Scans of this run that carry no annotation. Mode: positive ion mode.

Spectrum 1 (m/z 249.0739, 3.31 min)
107.0473(10)
121.0260(9)
123.0785(11)
125.0993(12)
129.0513(100)
141.0221(7)
142.0655(10)
147.0805(8)
165.0657(9)
166.1196(11)
182.0763(14)
188.0808(18)
190.1574(7)
191.0852(13)
196.0787(7)
201.0489(7)
205.0160(8)
207.0462(8)
217.1153(8)
219.0509(8)
219.1068(10)
223.1083(9)
223.1488(8)
227.0670(10)
233.1556(11)
238.1116(11)
247.1051(9)
249.0766(39)

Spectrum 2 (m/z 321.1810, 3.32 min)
83.0837(6)
84.0861(3)
107.0445(2)
108.0812(18)
122.0945(2)
126.0912(25)
127.0962(4)
136.0747(28)
137.0793(3)
150.0916(38)
151.0949(3)
168.1019(78)
169.1047(10)
178.0871(40)
179.0914(4)
196.0969(40)
197.1028(5)
233.1666(6)
261.1600(8)
275.1771(23)
276.1781(7)
285.1624(3)
293.1859(38)
294.1906(8)
303.1716(87)
304.1750(22)
305.1731(2)
321.1794(100)

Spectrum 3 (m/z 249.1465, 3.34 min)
81.0591(2)
105.0347(6)
107.0480(2)
124.0888(2)
129.0549(4)
133.0957(3)
151.0388(2)
159.0888(3)
176.9719(2)
179.0025(2)
179.0864(3)
180.1038(3)
182.1000(2)
191.0961(2)
196.0529(4)
215.0306(3)
217.0350(3)
231.0138(2)
231.0964(2)
232.1089(3)
233.0311(2)
247.0049(2)
249.1454(100)

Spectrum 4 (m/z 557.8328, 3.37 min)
89.0599(84)
133.0874(84)
134.0884(17)
144.0797(24)
164.0758(20)
166.0897(21)
177.1170(25)
178.1163(14)
210.1147(31)
219.1224(18)
221.1370(38)
232.1316(33)
240.1136(17)
254.1445(26)
263.1479(20)
269.0440(15)
304.1399(19)
320.1785(16)
337.0986(19)
546.8408(31)
547.3466(22)
549.3176(100)
549.8236(40)
550.3248(21)
555.1845(41)
555.3627(16)
555.8660(25)
556.1927(24)

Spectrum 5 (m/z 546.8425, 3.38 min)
89.0583(7)
99.0608(2)
124.0832(3)
133.0871(9)
166.0898(3)
168.0935(2)
177.1061(4)
189.1073(3)
200.1326(2)
201.1389(2)
210.1177(4)
221.1347(2)
233.0818(13)
234.0818(2)
255.7663(2)
276.1583(3)
283.1776(4)
309.2002(2)
337.1045(100)
338.1071(12)
339.1167(2)
342.7012(2)
357.1622(3)
479.2791(2)
543.9816(2)
544.2419(2)
544.2897(3)
545.2921(4)

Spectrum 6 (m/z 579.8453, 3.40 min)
89.0584(100)
133.0846(79)
153.0553(19)
177.1203(32)
207.0648(18)
209.0748(24)
210.1195(18)
221.1361(29)
232.1294(19)
254.1483(22)
267.1588(21)
272.1199(19)
276.1585(23)
281.1308(19)
298.6729(22)
337.1075(43)
338.1021(21)
353.1174(19)
367.1353(23)
463.2490(23)
560.3454(21)
568.8534(55)
569.3584(24)
570.3622(20)
571.3362(91)
571.8324(21)
572.3327(20)
579.8494(86)

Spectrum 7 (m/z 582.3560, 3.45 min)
89.0590(59)
124.0780(13)
131.0729(10)
133.0861(92)
134.0853(11)
152.0561(9)
155.1011(26)
177.1142(100)
199.1265(28)
221.1365(54)
243.1521(43)
265.1603(21)
267.1579(31)
268.0532(11)
296.1825(10)
337.1006(19)
382.1444(13)
383.2153(11)
400.2161(10)
422.5043(11)
473.8721(10)
474.6788(16)
549.1835(23)
563.2571(11)
579.3145(21)
579.8675(10)
580.2678(14)
580.3697(15)

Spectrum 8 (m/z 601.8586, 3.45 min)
89.0578(56)
107.0554(27)
108.1107(23)
133.0867(100)
177.1128(54)
178.1237(24)
180.1020(26)
181.0486(26)
221.1433(36)
253.0022(23)
254.1372(37)
289.0668(22)
289.1104(71)
301.1635(25)
329.1747(26)
331.1733(23)
348.7346(24)
526.0574(23)
567.3100(25)
585.2819(23)
590.8683(55)
591.3775(34)
593.3444(57)
593.8499(30)
599.7158(24)
600.2319(23)
600.3508(43)
601.8593(92)

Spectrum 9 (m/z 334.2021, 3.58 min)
106.0475(3)
109.0674(3)
122.0815(4)
123.0408(4)
127.0116(4)
149.0589(100)
150.0431(3)
150.0624(7)
152.0900(3)
165.0528(4)
168.1381(4)
169.1357(3)
185.0828(3)
199.1444(3)
204.1429(4)
232.1066(8)
242.1115(3)
245.0736(3)
252.1959(3)
260.1538(3)
279.1981(3)
297.2159(4)
307.0098(3)
316.1069(3)
316.1819(3)
328.9150(3)
332.1598(5)
334.1993(6)

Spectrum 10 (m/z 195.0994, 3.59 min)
105.0317(8)
115.0043(5)
124.0721(4)
131.1069(4)
135.0450(19)
144.0460(6)
148.1221(7)
149.0257(5)
154.9412(7)
157.0161(4)
162.0574(5)
166.0839(6)
167.1441(4)
170.0249(3)
177.0518(5)
195.1015(100)

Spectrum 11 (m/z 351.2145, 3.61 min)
83.0936(2)
99.0453(2)
105.0318(1)
106.0372(2)
125.9899(2)
138.0927(1)
150.0103(2)
151.0997(1)
189.0911(1)
195.1384(2)
205.2231(1)
209.1199(2)
220.0970(2)
247.0750(2)
259.1421(1)
263.0970(2)
263.9961(2)
265.0995(2)
279.1707(1)
304.1620(1)
305.7914(1)
309.2070(2)
315.1986(2)
333.2027(1)
334.2097(2)
349.1640(7)
349.1947(11)
351.2142(100)

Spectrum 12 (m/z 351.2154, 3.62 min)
98.0602(1)
105.0327(3)
119.0874(1)
125.0611(1)
150.0904(2)
160.9914(2)
166.0930(2)
167.1065(1)
173.0894(1)
188.0981(2)
212.1176(1)
221.0464(2)
229.0779(3)
231.0917(2)
263.0901(1)
269.1317(1)
269.1840(2)
284.1555(1)
289.1111(2)
304.1431(1)
305.1382(1)
323.0786(2)
333.2015(2)
333.6673(2)
335.6869(2)
349.1612(11)
349.1972(11)
351.2145(100)

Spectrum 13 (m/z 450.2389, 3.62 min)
126.0961(5)
128.0695(5)
133.1020(6)
155.1028(4)
161.1304(4)
211.0941(5)
215.0667(6)
236.0891(5)
237.1043(5)
245.1361(10)
249.1360(5)
250.1099(7)
251.1199(5)
265.1314(11)
309.1238(9)
310.1285(9)
320.1850(4)
325.1523(100)
326.1584(24)
393.1980(4)
429.3211(8)
430.3314(56)
431.2230(6)
431.3344(29)
432.3368(5)
447.2314(4)
448.3496(5)
450.2391(82)

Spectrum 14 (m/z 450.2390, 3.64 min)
128.0691(8)
140.1074(3)
143.0850(2)
147.1176(5)
151.0787(2)
161.1343(3)
235.1250(4)
251.1194(3)
255.2085(8)
265.1326(3)
273.2228(2)
293.1249(3)
309.1301(3)
325.1544(26)
326.1517(2)
364.0898(2)
387.0477(2)
390.1716(3)
399.1470(2)
430.3309(100)
431.2568(3)
431.3319(40)
432.2413(3)
432.3260(5)
433.2139(2)
448.2702(4)
448.3378(4)
450.2369(16)

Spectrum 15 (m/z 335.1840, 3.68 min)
105.0345(10)
125.0908(3)
126.0917(4)
145.0208(4)
147.0822(3)
149.0580(10)
150.0622(11)
159.0500(3)
167.0861(4)
175.0773(5)
185.0600(3)
187.0654(5)
196.0920(3)
197.0114(3)
211.0808(4)
212.0797(4)
215.0615(3)
221.8125(4)
232.1480(3)
247.1696(3)
260.0630(3)
270.1171(3)
298.1721(3)
316.2014(3)
317.1745(4)
333.0869(3)
333.2166(3)
335.1807(100)

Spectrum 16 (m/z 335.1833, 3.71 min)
84.0816(1)
86.0668(1)
105.0328(1)
149.0593(8)
150.0614(4)
151.0680(1)
172.9536(1)
173.0814(1)
179.0020(1)
193.0529(1)
200.0728(1)
203.1224(1)
214.0836(1)
225.1256(1)
247.0906(1)
279.1096(1)
279.2081(1)
287.0192(1)
301.0544(1)
311.8967(1)
316.1619(1)
317.1720(1)
323.1664(2)
332.1778(1)
333.0966(4)
333.1747(3)
333.2802(1)
335.1831(100)

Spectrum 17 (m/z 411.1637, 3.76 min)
105.0643(10)
111.0445(7)
111.1186(7)
113.0636(8)
126.0907(7)
127.0750(7)
135.0822(7)
149.0608(13)
149.1019(16)
152.0661(10)
173.0926(7)
209.1035(8)
252.1546(11)
261.0340(10)
262.0691(11)
266.7299(11)
276.1489(11)
285.0863(7)
296.1052(8)
305.1407(8)
309.1846(12)
311.1416(8)
351.1346(9)
361.1600(7)
361.2048(7)
365.1163(7)
409.1523(9)
411.1607(100)

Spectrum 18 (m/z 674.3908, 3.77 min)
105.0687(12)
149.0591(13)
173.0629(8)
218.0675(8)
255.1447(7)
257.1306(12)
281.0864(7)
285.1406(8)
335.1805(7)
337.0623(8)
337.1037(17)
357.2122(7)
365.1371(58)
407.1426(9)
423.2209(7)
424.2243(22)
426.2524(7)
433.2766(7)
445.1553(7)
469.2672(7)
477.2703(7)
483.1040(7)
549.3055(15)
550.3132(14)
587.3518(9)
593.0482(7)
641.1589(7)
674.3958(100)

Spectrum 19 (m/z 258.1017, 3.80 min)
77.0612(10)
81.0668(11)
105.0332(100)
107.0867(13)
143.1054(10)
153.1255(12)
160.9909(23)
162.9510(11)
163.0476(11)
163.0759(96)
164.0779(61)
172.9962(9)
178.9989(25)
191.0529(16)
197.0073(17)
198.0171(20)
198.1773(11)
199.0592(10)
214.9925(10)
215.0236(27)
218.0935(15)
222.9338(16)
225.1509(14)
229.0835(12)
238.0724(11)
250.1543(11)
250.9110(14)
258.1011(82)

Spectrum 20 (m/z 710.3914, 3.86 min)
82.0359(11)
192.0732(11)
194.9796(11)
241.0720(12)
304.1754(15)
327.1820(14)
328.1799(14)
337.1018(15)
351.1460(12)
365.1393(59)
366.1358(13)
387.0548(13)
399.6785(12)
409.1219(12)
435.2538(12)
459.2229(14)
460.2143(26)
461.2310(15)
474.5146(17)
511.2968(12)
513.1969(12)
516.6245(16)
585.2988(13)
586.3029(17)
708.2611(18)
708.3904(14)
708.4474(23)
710.3927(100)

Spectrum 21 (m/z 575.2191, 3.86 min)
228.1032(1)
239.9012(1)
245.1426(1)
261.1107(43)
262.1154(8)
263.1113(2)
277.1433(1)
293.1746(1)
296.9703(1)
313.1012(1)
315.1025(1)
319.1404(1)
322.7130(1)
331.2316(1)
337.1046(100)
337.1618(2)
338.1089(22)
339.1140(2)
365.1358(7)
365.1896(2)
381.1568(1)
400.2213(1)
422.2402(2)
459.1736(1)
463.2185(2)

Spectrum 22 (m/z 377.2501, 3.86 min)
105.0341(20)
107.0873(8)
123.0778(6)
141.0785(6)
149.0600(9)
150.0636(8)
160.1243(5)
160.9837(5)
165.0704(9)
179.1073(5)
187.0967(6)
197.0176(11)
211.0311(7)
212.1456(6)
215.0213(20)
217.1404(8)
258.1024(100)
281.1982(5)
289.2603(5)
290.0602(6)
304.9677(7)
314.0973(8)
338.2491(8)
339.2374(8)
340.2551(6)
341.2025(8)
357.2410(7)
359.2346(21)

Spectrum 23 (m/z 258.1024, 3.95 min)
105.0338(30)
106.0374(5)
117.0918(5)
118.0956(6)
145.0706(3)
160.9924(8)
163.0746(28)
164.0780(33)
177.0693(4)
179.0015(25)
186.0701(2)
191.0383(3)
191.0553(2)
197.0126(43)
197.0826(33)
197.2255(3)
198.0170(5)
204.0477(3)
206.0887(14)
209.0676(14)
215.0233(67)
216.0246(7)
216.1391(2)
217.0148(4)
233.0372(4)
239.1256(4)
240.1270(4)
258.1015(100)

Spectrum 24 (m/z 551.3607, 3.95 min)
160.9917(6)
166.0890(3)
179.0034(8)
197.0150(8)
215.0238(14)
239.1266(3)
271.1449(4)
272.1520(4)
295.0855(20)
296.0802(3)
299.1292(5)
299.1759(25)
300.1830(59)
301.1894(55)
302.1945(21)
313.0988(12)
331.0598(39)
332.0654(3)
333.0564(11)
424.2596(8)
425.2640(8)
426.2744(55)
427.2801(20)
515.1984(30)
516.1989(5)
549.2509(3)
549.3412(76)
551.3575(100)

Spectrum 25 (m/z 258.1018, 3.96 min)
77.0602(2)
99.0803(2)
105.0338(14)
106.0353(4)
117.0016(2)
117.0904(6)
118.0952(2)
154.0760(4)
160.9914(5)
163.0760(22)
164.0778(21)
165.0852(2)
166.0568(2)
179.0016(14)
191.0643(2)
197.0123(27)
197.0843(20)
206.0881(15)
207.0571(3)
209.0691(7)
215.0237(42)
216.0236(3)
237.0477(2)
238.0412(2)
239.1282(4)
240.1311(3)
255.0574(3)
258.1022(100)

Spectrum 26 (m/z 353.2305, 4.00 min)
77.0377(3)
123.0854(4)
138.8878(2)
145.1045(3)
147.1184(2)
153.0547(2)
169.0825(2)
186.1354(3)
190.1173(2)
191.1715(2)
194.1154(2)
195.0589(3)
195.1141(3)
207.1422(3)
208.0653(2)
209.1907(2)
246.0503(3)
258.1041(7)
279.1666(3)
293.1867(3)
293.2138(2)
305.1191(3)
314.1486(3)
335.2508(3)
351.1389(2)
351.1767(10)
351.2180(14)
353.2293(100)

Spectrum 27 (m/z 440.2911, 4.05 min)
81.9811(3)
126.0950(3)
132.0821(2)
169.0792(4)
183.0253(2)
183.0947(3)
185.1062(12)
199.1241(5)
204.1053(3)
209.1199(3)
233.0729(3)
244.1213(4)
262.0659(2)
277.1527(2)
298.1777(2)
304.1546(4)
314.1961(3)
315.2064(79)
316.2100(14)
317.2122(3)
319.1606(2)
376.2022(3)
383.6674(2)
437.1786(3)
437.9381(2)
438.1784(9)
438.2888(5)
440.2885(100)

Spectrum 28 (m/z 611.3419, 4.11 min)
150.0912(47)
168.0681(6)
168.1022(61)
169.0945(7)
177.1172(6)
180.1026(6)
194.0833(7)
215.0209(7)
221.0159(5)
233.1610(17)
235.0948(7)
265.1533(5)
275.1788(20)
277.1554(8)
293.1426(16)
293.1872(100)
294.1884(10)
298.1630(5)
319.1535(6)
365.1293(10)
377.2041(9)
405.3225(6)
413.0553(6)
466.8164(6)
507.1840(7)
594.3433(7)
609.3460(6)
611.3411(55)

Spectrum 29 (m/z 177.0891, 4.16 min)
125.0037(11)
131.9739(8)
132.0867(8)
136.9144(5)
154.9343(7)
155.0669(9)
177.0924(100)

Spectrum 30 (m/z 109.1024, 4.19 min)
87.0018(9)
93.0382(5)
96.0067(12)
109.1009(100)

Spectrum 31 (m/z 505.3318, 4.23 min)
104.1113(4)
107.0799(5)
136.0348(4)
180.0974(5)
219.1061(4)
227.1331(4)
233.0746(5)
243.1773(4)
245.1349(5)
262.1057(5)
267.1614(5)
273.1644(5)
293.1748(10)
294.1769(4)
299.1483(6)
301.1643(7)
349.1247(5)
352.1362(4)
388.2711(4)
399.6623(4)
430.2680(4)
471.2602(6)
485.2660(5)
491.9332(5)
502.1896(6)
503.2638(8)
503.3069(18)
505.3344(100)

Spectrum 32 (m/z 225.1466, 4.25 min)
95.0892(7)
109.0995(9)
110.0122(9)
141.1293(7)
145.1019(7)
149.0993(7)
152.0507(6)
155.9753(7)
158.0616(8)
160.9881(7)
161.0639(15)
162.9715(8)
167.1430(18)
169.0947(10)
176.1082(6)
180.1734(14)
184.1237(10)
187.1048(9)
189.1321(15)
191.1445(7)
193.0219(6)
194.1048(8)
201.0802(11)
203.1073(9)
204.0903(7)
207.1469(11)
221.0664(8)
225.1446(100)

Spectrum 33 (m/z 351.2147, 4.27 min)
90.0621(3)
123.0445(3)
149.0984(5)
157.1575(3)
179.0341(14)
184.0986(3)
189.1138(3)
193.0885(4)
193.1241(3)
203.0451(3)
214.1540(3)
220.0144(4)
229.0762(3)
240.0956(3)
249.0827(3)
251.1304(3)
252.1398(3)
259.2065(4)
285.0650(3)
294.0219(3)
301.9896(3)
307.1320(3)
319.1667(4)
331.1864(5)
333.2120(4)
349.2012(10)
349.2330(5)
351.2146(100)

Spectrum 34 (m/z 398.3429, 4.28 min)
93.0713(1)
105.0711(1)
114.1427(1)
125.0945(1)
143.1028(1)
149.1184(1)
151.0754(1)
151.1096(1)
155.1024(2)
190.1738(1)
197.1108(1)
215.0233(1)
221.1537(1)
234.2043(1)
238.1184(2)
290.1553(1)
293.2158(1)
317.1838(1)
317.2432(1)
340.2740(1)
360.2240(1)
361.2428(2)
380.2697(1)
383.2014(1)
392.0452(1)
396.1947(1)
396.2430(1)
398.3430(100)

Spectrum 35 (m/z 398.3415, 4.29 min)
120.9867(1)
125.0206(1)
125.1003(1)
138.1269(1)
149.0570(2)
153.0863(1)
156.8764(1)
163.0759(1)
185.0417(1)
185.0970(1)
219.1386(1)
227.0490(1)
229.0974(1)
239.0556(1)
242.9964(1)
262.0392(1)
279.0984(1)
296.1006(1)
326.0254(1)
334.3929(1)
339.0576(1)
360.4285(1)
364.2220(1)
377.1559(1)
380.2586(1)
381.2251(1)
383.2331(1)
398.3423(100)

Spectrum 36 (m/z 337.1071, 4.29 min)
109.0644(1)
133.1018(1)
149.0628(1)
200.0601(1)
226.1561(3)
239.7713(1)
272.1526(1)
321.2219(1)
335.2173(1)
337.1052(100)

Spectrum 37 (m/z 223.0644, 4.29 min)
99.0447(35)
106.0638(23)
107.0882(19)
116.9655(39)
117.0944(33)
139.1129(34)
139.9588(41)
151.0231(17)
152.0618(29)
161.0944(22)
166.0483(23)
177.9534(32)
181.0359(30)
191.0001(23)
191.1070(25)
202.1047(27)
203.0286(34)
203.1467(28)
204.9971(30)
207.0334(52)
207.1451(44)
209.0062(33)
210.0077(28)
212.0873(19)
214.9507(24)
217.0732(27)
223.0663(100)

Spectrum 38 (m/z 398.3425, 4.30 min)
87.0440(2)
96.0425(1)
99.0436(1)
105.0348(1)
112.0216(2)
129.0703(1)
131.0894(1)
135.0245(1)
140.0791(2)
164.9794(1)
182.0719(1)
187.1546(2)
198.1318(2)
220.0704(1)
235.0915(1)
238.0864(2)
267.0923(2)
291.2085(2)
297.0854(1)
315.0594(2)
318.0924(1)
337.1186(2)
361.2353(2)
367.1515(1)
371.2128(1)
391.4504(2)
396.2068(1)
398.3423(100)

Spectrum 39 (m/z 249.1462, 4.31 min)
97.0666(7)
100.9897(5)
107.0681(8)
117.0712(7)
125.0562(6)
145.0177(10)
158.9731(10)
163.0270(10)
175.1488(7)
179.0028(9)
186.0849(8)
197.0149(8)
201.0124(8)
215.0189(12)
217.0890(6)
218.0750(10)
226.1455(9)
231.0594(7)
237.8111(18)
249.1458(100)

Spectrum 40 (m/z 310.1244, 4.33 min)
82.9913(4)
99.0430(3)
100.0207(59)
101.0223(4)
102.0167(5)
116.0168(48)
118.0326(44)
140.0589(3)
155.1060(5)
161.0959(3)
166.9567(100)
167.9575(8)
173.0978(4)
184.9673(25)
196.0828(3)
197.9997(15)
205.1247(4)
223.0148(30)
224.0182(3)
252.1265(4)
254.0636(21)
255.0680(3)
279.0813(15)
293.2098(8)
294.0879(3)
294.2043(4)
308.1813(8)
310.1227(40)

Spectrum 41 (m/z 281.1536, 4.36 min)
109.0328(8)
113.0615(6)
137.0643(6)
163.0786(7)
165.0721(9)
178.0766(7)
181.0646(10)
181.0825(7)
183.0770(8)
183.1754(6)
197.0634(33)
198.0601(8)
199.0761(38)
205.0639(6)
211.0426(12)
211.0742(73)
212.0816(18)
214.0817(7)
215.0142(7)
221.0999(7)
225.0896(20)
226.0675(7)
235.1384(7)
239.1121(13)
253.1201(8)
263.1650(8)
263.2013(7)
281.1563(100)

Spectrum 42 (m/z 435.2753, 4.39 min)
107.0535(5)
111.0431(5)
149.0602(7)
179.1053(5)
191.0325(5)
194.0865(5)
195.0620(5)
195.0989(5)
195.1774(10)
197.0889(5)
212.1268(5)
247.0876(5)
261.1490(5)
264.1150(5)
275.1358(5)
279.1434(5)
287.1198(6)
306.0536(5)
308.0733(8)
316.1761(7)
367.1708(6)
377.6519(6)
401.2631(6)
401.2996(5)
416.1731(7)
433.1301(5)
433.2459(25)
435.2702(100)

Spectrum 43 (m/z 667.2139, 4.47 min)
136.9086(3)
176.9747(2)
219.1458(2)
323.9850(2)
335.2100(3)
337.1034(46)
338.1071(8)
339.1056(2)
342.0930(2)
344.1652(2)
352.0356(2)
353.1004(100)
353.2226(2)
354.0703(2)
354.1057(15)
355.1051(3)
357.1665(2)
362.0823(2)
362.9341(2)
419.2147(2)
445.6547(2)
455.2039(3)
459.2497(2)
480.6904(3)
643.2420(2)
650.6250(2)
664.3369(2)
665.3495(2)

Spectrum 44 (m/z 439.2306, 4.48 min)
104.0534(4)
124.0412(4)
127.0624(4)
127.1131(5)
135.0781(4)
167.1116(6)
171.0500(5)
173.0956(5)
175.1073(4)
176.9386(4)
179.1111(6)
186.1398(4)
188.0493(4)
213.1131(4)
225.1562(4)
227.9527(4)
247.1251(5)
249.1395(4)
295.0479(4)
317.1813(4)
353.1213(5)
357.2003(4)
405.3235(4)
421.2196(5)
431.8152(4)
436.2818(9)
437.2816(10)
439.2296(100)

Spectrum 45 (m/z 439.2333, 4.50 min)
95.0531(9)
99.0448(12)
107.0865(8)
131.0889(7)
137.0215(8)
165.1260(7)
175.1424(9)
199.0074(8)
204.1697(8)
223.1148(8)
229.1521(7)
233.1600(10)
239.0919(12)
251.1283(11)
257.0897(10)
261.0855(9)
267.2051(17)
277.2016(8)
303.1754(11)
319.1246(8)
354.1094(8)
391.2865(8)
422.2733(10)
432.8908(8)
436.2714(10)
437.1600(21)
437.2737(18)
439.2332(100)

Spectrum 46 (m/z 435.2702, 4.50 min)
125.0943(11)
127.1054(6)
149.0624(6)
179.0888(4)
189.0495(5)
205.0869(5)
217.1046(6)
218.0278(5)
227.1293(11)
245.1352(6)
247.0949(6)
279.2041(6)
291.1823(8)
305.1452(5)
306.0750(5)
306.9314(6)
315.1488(5)
328.1666(6)
347.1867(5)
373.9124(5)
387.2096(5)
399.2369(11)
404.4494(6)
407.0062(5)
415.2931(6)
415.3257(7)
433.2568(33)
435.2699(100)

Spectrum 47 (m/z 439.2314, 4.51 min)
84.0809(11)
125.0964(13)
131.0842(7)
175.0793(10)
194.1229(9)
211.1116(9)
227.1307(8)
245.0753(6)
245.0891(9)
245.1490(7)
246.1203(8)
251.1124(7)
255.0867(10)
256.0806(8)
261.1497(7)
265.1273(6)
275.0791(6)
283.1587(9)
319.8346(7)
321.2019(16)
335.1466(7)
387.1145(6)
399.0818(12)
403.2760(7)
432.9939(6)
437.2525(13)
437.2992(21)
439.2340(100)

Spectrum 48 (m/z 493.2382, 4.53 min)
106.0386(3)
109.1045(4)
110.9355(4)
148.1273(3)
149.0564(3)
152.1200(3)
155.1112(3)
171.1085(5)
199.1447(3)
205.0817(3)
210.1199(3)
233.1880(4)
245.1377(3)
249.1124(15)
251.9194(3)
256.0027(3)
257.1279(4)
284.1110(3)
291.1582(4)
348.1680(3)
368.2215(5)
391.2465(3)
407.0756(4)
431.2671(4)
446.7202(4)
490.2699(5)
491.3069(8)
493.2398(100)

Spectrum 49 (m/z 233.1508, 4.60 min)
105.0340(23)
137.0204(11)
146.9963(8)
149.0488(9)
159.0672(16)
164.0693(10)
173.0801(8)
175.1301(11)
181.0275(14)
190.1351(8)
193.1564(8)
195.0688(10)
203.1077(13)
209.0375(9)
209.0719(16)
210.1048(14)
229.0987(9)
231.2263(11)
233.1509(100)

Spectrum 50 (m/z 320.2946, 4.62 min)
80.0505(5)
98.0566(3)
123.0447(9)
149.0630(4)
159.1164(9)
160.0414(3)
163.0750(3)
167.1046(3)
173.1167(3)
180.0577(4)
184.1069(4)
191.0939(4)
194.0759(4)
205.9978(3)
215.0266(8)
222.0627(5)
245.8848(4)
251.0265(3)
262.0494(3)
267.9064(3)
285.2161(3)
295.0858(5)
301.1991(3)
302.2521(3)
306.1372(3)
310.8388(3)
312.1408(4)
320.2952(100)

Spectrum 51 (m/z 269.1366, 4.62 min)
81.0709(12)
83.0857(4)
85.0116(4)
86.0945(6)
95.0466(6)
99.0793(4)
105.0361(6)
131.0038(4)
154.9422(4)
162.9906(4)
168.9928(5)
169.1427(4)
205.1595(4)
206.1142(5)
206.8846(4)
208.0905(6)
215.0282(5)
216.9780(6)
223.1353(4)
230.0809(5)
234.1366(7)
236.1219(12)
237.1837(8)
247.1053(7)
251.1642(4)
251.2014(4)
267.1512(4)
269.1359(100)

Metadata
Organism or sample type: Homo sapiens
Acquired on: maXis
Study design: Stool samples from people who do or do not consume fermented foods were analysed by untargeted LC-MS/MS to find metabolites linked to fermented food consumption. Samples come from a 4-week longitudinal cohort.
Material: feces
Title: Danone fermentation study
